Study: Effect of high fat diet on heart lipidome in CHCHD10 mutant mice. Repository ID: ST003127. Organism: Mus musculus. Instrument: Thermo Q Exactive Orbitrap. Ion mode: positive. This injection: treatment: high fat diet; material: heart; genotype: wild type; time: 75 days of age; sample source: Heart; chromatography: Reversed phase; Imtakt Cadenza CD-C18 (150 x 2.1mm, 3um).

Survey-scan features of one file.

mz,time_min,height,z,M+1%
820.583,16.76,8.0e6,1,66
764.522,16.78,1.0e9,1,47
623.503,16.78,1.6e7,1,41
930.605,16.78,1.3e7,1,56
786.502,16.78,7.6e6,1,47
653.549,16.80,8.5e6,1,60
834.599,16.82,1.4e8,1,50
748.526,16.86,8.4e6,-,-
812.518,16.86,7.7e6,-,-
790.537,16.88,8.9e8,1,51
649.519,16.88,1.2e7,1,44
790.573,16.93,7.3e8,1,51
780.551,16.95,1.9e7,1,44
758.569,16.97,5.7e9,1,48
812.543,17.03,7.5e7,1,46
603.534,17.03,5.1e7,1,42
880.591,17.03,4.3e7,1,47
863.564,17.03,2.4e7,1,51
758.513,17.05,2.3e7,1,47
577.519,17.07,1.3e8,1,40
749.533,17.07,2.5e7,1,45
816.588,17.09,8.5e7,1,54
766.558,17.09,6.2e7,1,46
820.583,17.09,6.0e7,1,54
784.584,17.11,2.9e9,1,48
838.557,17.11,2.5e7,1,48
816.552,17.16,1.6e7,1,62
796.582,17.22,1.1e7,1,50
705.590,17.24,7.9e7,1,44
793.558,17.26,8.6e6,-,-
792.589,17.28,5.7e8,1,51
740.522,17.30,3.1e8,1,46
830.566,17.32,1.2e7,1,50
818.604,17.34,8.2e7,1,54
788.546,17.34,2.4e7,1,46
808.584,17.35,2.1e9,1,51
603.534,17.35,3.5e7,1,42
720.553,17.35,1.7e7,1,41
766.538,17.41,7.6e8,1,48
625.519,17.41,1.3e7,1,39
753.613,17.43,3.5e8,1,44
834.599,17.45,2.0e8,1,54
717.590,17.45,3.7e7,1,40
752.606,17.45,2.4e7,-,-
792.554,17.47,4.5e7,1,54
906.605,17.47,4.2e7,1,48
629.550,17.47,4.1e7,1,46
889.579,17.47,2.0e7,1,47
766.573,17.51,7.5e8,1,48
746.569,17.53,4.5e7,1,45
792.588,17.58,5.8e8,1,50
796.583,17.58,1.5e8,1,52
716.522,17.62,1.4e8,1,44
822.599,17.64,3.1e7,1,61
770.509,17.66,1.8e7,1,51
607.508,17.68,1.0e7,1,49
748.527,17.70,1.4e9,1,48
778.536,17.72,3.0e7,1,50
742.538,17.74,2.0e8,1,47
838.558,17.74,6.8e7,1,50
814.558,17.76,2.2e7,1,44
774.542,17.78,5.8e8,1,51
768.589,17.81,2.3e8,1,48
796.526,17.81,1.0e7,1,45
742.574,17.83,2.2e8,1,45
798.599,17.83,2.1e7,1,52
804.588,17.83,1.5e7,1,52
794.605,17.85,2.9e8,1,50
772.584,17.85,1.2e8,1,51
810.600,17.87,6.0e8,1,53
820.621,17.87,1.6e7,1,53
860.615,17.91,2.2e7,1,56
932.624,17.93,8.6e6,1,50
834.600,17.95,6.4e9,1,53
857.584,17.97,1.6e7,1,31
766.537,17.99,2.3e8,1,50
834.666,17.99,2.9e7,1,63
834.706,17.99,1.8e7,1,47
629.549,17.99,8.6e6,1,49
536.165,18.01,2.2e7,1,48
711.566,18.06,8.9e7,1,41
856.581,18.06,2.8e7,-,-
792.553,18.08,2.7e8,1,51
769.553,18.10,1.1e7,-,-
792.589,18.14,2.1e8,1,54
744.589,18.14,8.1e7,1,46
770.604,18.14,3.9e7,1,46
724.527,18.16,3.4e8,1,45
754.537,18.16,2.4e7,1,48
862.631,18.16,8.2e6,1,56
746.509,18.16,7.3e6,1,50
818.604,18.18,1.4e7,1,55
756.550,18.18,9.5e6,1,43
734.569,18.22,1.6e9,1,46
840.574,18.22,3.4e7,1,53
822.599,18.22,1.7e7,1,55
750.543,18.23,3.6e8,1,47
798.599,18.23,9.9e6,1,52
782.566,18.25,2.3e7,1,51
760.527,18.25,1.4e7,1,65
760.584,18.29,4.8e9,1,47
731.606,18.29,3.1e8,1,48
513.537,18.29,7.0e7,1,28
531.547,18.29,4.0e7,1,36
776.558,18.31,3.3e7,1,59
810.600,18.39,6.0e9,1,51
832.581,18.39,1.8e7,1,51
811.539,18.41,1.3e7,-,-
836.615,18.46,1.1e9,1,52
700.527,18.50,3.1e7,1,44
768.553,18.50,2.7e7,1,44
792.553,18.52,3.1e9,1,50
757.621,18.52,1.0e8,1,45
762.543,18.52,1.9e7,1,50
814.534,18.52,1.6e7,-,-
818.568,18.52,1.4e7,1,55
651.534,18.54,4.3e7,1,53
752.558,18.54,1.9e7,1,51
726.543,18.58,2.2e7,1,49
815.537,18.58,9.1e6,1,25
790.559,18.60,1.9e7,1,49
818.604,18.64,7.3e7,1,52
794.603,18.64,6.1e7,1,55
605.549,18.65,1.1e7,1,47
786.600,18.67,6.3e9,1,49
848.615,18.73,2.9e7,1,52
750.543,18.77,1.8e8,1,52
808.581,18.77,3.4e7,1,48
780.551,18.77,7.5e6,1,50
718.537,18.83,4.7e7,1,45
776.558,18.83,4.1e7,1,48
682.539,18.83,1.2e7,1,48
824.615,18.83,9.5e6,1,57
862.630,18.85,1.3e8,1,55
796.619,18.88,7.2e7,1,51
790.533,18.88,1.8e7,-,-
820.620,18.90,5.2e7,1,52
768.553,18.92,3.0e9,1,48
627.534,18.92,4.9e7,1,55
836.615,18.94,2.0e9,1,54
733.621,18.94,1.9e7,1,53
869.671,18.94,7.8e6,-,-
794.568,18.96,1.7e8,1,49
768.494,18.96,1.1e7,-,-
791.537,18.96,9.6e6,-,-
748.584,19.00,1.9e7,1,42
812.615,19.02,1.5e9,1,51
718.573,19.02,3.3e7,1,47
790.611,19.04,1.1e7,1,42
774.600,19.06,1.2e8,1,49
744.589,19.08,1.3e8,1,42
794.605,19.08,1.1e8,1,50
745.621,19.09,7.1e7,1,45
824.615,19.09,6.2e7,1,53
792.626,19.11,9.2e6,1,59
850.629,19.13,9.9e6,1,53
766.536,19.13,9.8e6,1,51
603.535,19.15,1.7e7,1,42
744.554,19.17,6.8e8,1,47
520.509,19.17,2.8e7,1,40
802.574,19.17,2.2e7,1,55
538.519,19.17,1.8e7,1,42
806.568,19.21,1.9e7,1,51
782.568,19.21,1.7e7,1,48
635.539,19.21,9.6e6,1,43
776.558,19.23,1.5e9,1,51
752.558,19.23,1.4e8,1,47
720.590,19.23,6.7e7,1,45
771.638,19.23,3.2e7,1,37
658.540,19.23,2.0e7,1,44
582.509,19.23,7.6e6,1,43
746.605,19.25,1.5e8,1,48
798.540,19.25,1.8e7,1,53
796.620,19.30,5.5e7,1,55
684.556,19.30,1.4e7,1,47
800.615,19.32,8.3e7,1,53
770.606,19.34,3.5e7,1,47
610.184,19.34,3.3e7,1,56
822.636,19.34,2.8e7,1,52
564.535,19.34,8.4e6,1,40
860.613,19.34,7.7e6,1,57
838.631,19.36,1.5e9,1,53
862.631,19.36,4.6e7,1,60
546.524,19.36,1.2e7,1,36
337.273,19.38,1.3e7,1,19
820.584,19.38,1.0e7,1,48
794.491,19.40,8.2e6,1,52
653.550,19.42,1.7e7,1,46
794.569,19.44,1.3e9,1,49
816.551,19.46,1.8e7,1,49
608.525,19.46,1.1e7,1,50
864.646,19.48,2.8e7,1,59
770.569,19.50,8.7e7,1,48
772.621,19.53,3.1e7,1,44
820.620,19.53,2.8e7,1,53
634.540,19.55,1.3e8,1,44
1187.750,19.55,6.8e7,1,70
599.503,19.55,4.3e7,1,42
1169.739,19.55,2.1e7,1,70
782.569,19.55,1.9e7,1,53
